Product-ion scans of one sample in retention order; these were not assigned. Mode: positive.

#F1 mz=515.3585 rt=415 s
512.8489; 70
313.1695; 47
165.0522; 44
159.1405; 89
147.1038; 44
137.0576; 100
97.0657; 60
89.0612; 53

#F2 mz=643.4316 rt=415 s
643.4265; 100
641.4131; 5
371.1760; 2
179.1134; 2
177.1150; 5
161.1201; 2
155.1059; 2
133.0875; 4
115.1195; 2
101.0956; 5
87.0476; 2

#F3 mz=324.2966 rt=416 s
265.2782; 14
264.2731; 100
252.2705; 10

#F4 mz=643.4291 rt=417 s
643.4256; 100
641.7479; 3
641.4244; 3
641.0808; 2
640.7465; 5
562.4153; 6
561.4014; 8
357.2458; 2
211.1031; 3
133.0916; 2
123.0436; 2
103.0759; 3
101.0978; 2
89.0621; 5

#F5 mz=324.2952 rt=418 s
282.2861; 5
265.2780; 22
264.2743; 100
252.2730; 13
221.1191; 4
82.0682; 4

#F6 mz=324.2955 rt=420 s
265.2748; 16
264.2730; 100
252.2730; 12

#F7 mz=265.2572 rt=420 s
123.0787; 27
96.0796; 34
95.0855; 73
82.0651; 100

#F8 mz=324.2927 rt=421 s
265.2740; 22
264.2713; 100
252.2708; 11
82.0651; 5

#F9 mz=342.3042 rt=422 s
265.2740; 23
264.2707; 100
252.2705; 11

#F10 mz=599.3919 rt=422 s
599.3912; 100
597.3961; 15
597.3177; 3
596.7092; 3
596.3920; 36
283.2619; 2
267.1232; 3
251.1334; 3
209.0791; 2
169.0895; 3
147.1019; 3
133.0892; 4
123.0791; 4

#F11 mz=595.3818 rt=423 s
595.3837; 100
593.3815; 2
593.0366; 2
592.7153; 5
592.3828; 2
364.2887; 2
295.1150; 2
209.0773; 3
195.0997; 2
147.1016; 3
133.0834; 3
123.0773; 2
123.0398; 3
89.0601; 3

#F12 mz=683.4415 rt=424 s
683.4352; 100
681.4313; 7
475.2947; 4
345.2396; 4
323.1522; 6
271.1173; 5
235.1286; 4
209.0768; 4
193.0874; 4
164.0809; 4
145.1223; 4
133.0866; 6
123.0412; 8

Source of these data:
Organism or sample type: Ceratotherium simum simum
Instrument: maXis
Preparation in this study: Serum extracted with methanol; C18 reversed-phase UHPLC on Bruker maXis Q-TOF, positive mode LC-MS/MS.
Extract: methanol
Treatment: digested
Material: serum
Study: SD Zoo - Rhino serum - 2020
